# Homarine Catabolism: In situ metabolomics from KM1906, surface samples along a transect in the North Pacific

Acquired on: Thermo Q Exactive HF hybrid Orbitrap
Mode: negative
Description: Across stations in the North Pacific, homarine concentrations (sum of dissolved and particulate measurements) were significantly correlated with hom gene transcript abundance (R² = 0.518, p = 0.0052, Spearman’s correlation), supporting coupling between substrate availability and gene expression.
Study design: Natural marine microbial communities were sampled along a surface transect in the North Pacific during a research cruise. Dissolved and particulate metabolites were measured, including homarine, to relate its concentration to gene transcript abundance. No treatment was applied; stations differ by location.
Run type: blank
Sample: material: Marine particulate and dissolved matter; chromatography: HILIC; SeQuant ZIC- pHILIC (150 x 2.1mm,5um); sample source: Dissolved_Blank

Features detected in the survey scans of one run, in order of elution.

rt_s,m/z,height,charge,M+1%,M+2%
41,169.098,6.5e4,-,-,-
41,216.077,4.7e4,-,-,-
42,283.630,7.7e4,-,-,-
42,88.003,5.1e4,-,-,-
43,212.240,2.1e5,-,-,-
43,281.249,1.2e5,-,-,-
43,227.145,1.1e5,-,-,-
44,132.056,3.0e5,-,-,-
44,68.013,2.2e5,-,-,-
44,136.051,1.6e5,-,-,-
44,65.997,1.5e5,-,-,-
44,150.067,1.4e5,-,-,-
44,134.035,1.2e5,-,-,-
44,122.035,9.2e4,-,-,-
44,96.008,8.7e4,-,-,-
44,61.036,7.6e4,-,-,-
45,77.968,5.5e4,-,-,-
46,82.040,3.2e5,-,-,-
46,92.024,2.5e5,-,-,-
46,65.013,2.3e5,-,-,-
46,145.051,2.2e5,-,-,-
46,82.029,1.9e5,-,-,-
46,110.035,1.8e5,-,-,-
46,120.056,1.7e5,-,-,-
46,212.016,1.4e5,-,-,-
46,111.055,1.4e5,-,-,-
46,138.066,1.3e5,-,-,-
46,114.019,1.2e5,-,-,-
46,121.051,1.1e5,-,-,-
46,81.045,1.0e5,-,-,-
46,118.040,9.3e4,-,-,-
46,107.024,8.3e4,-,-,-
46,105.045,7.6e4,-,-,-
46,168.050,7.4e4,-,-,-
46,151.039,5.4e4,-,-,-
46,85.999,5.0e4,-,-,-
46,158.016,4.4e4,-,-,-
47,221.155,8.0e4,-,-,-
48,91.021,3.1e5,-,-,-
49,227.202,8.9e4,-,-,-
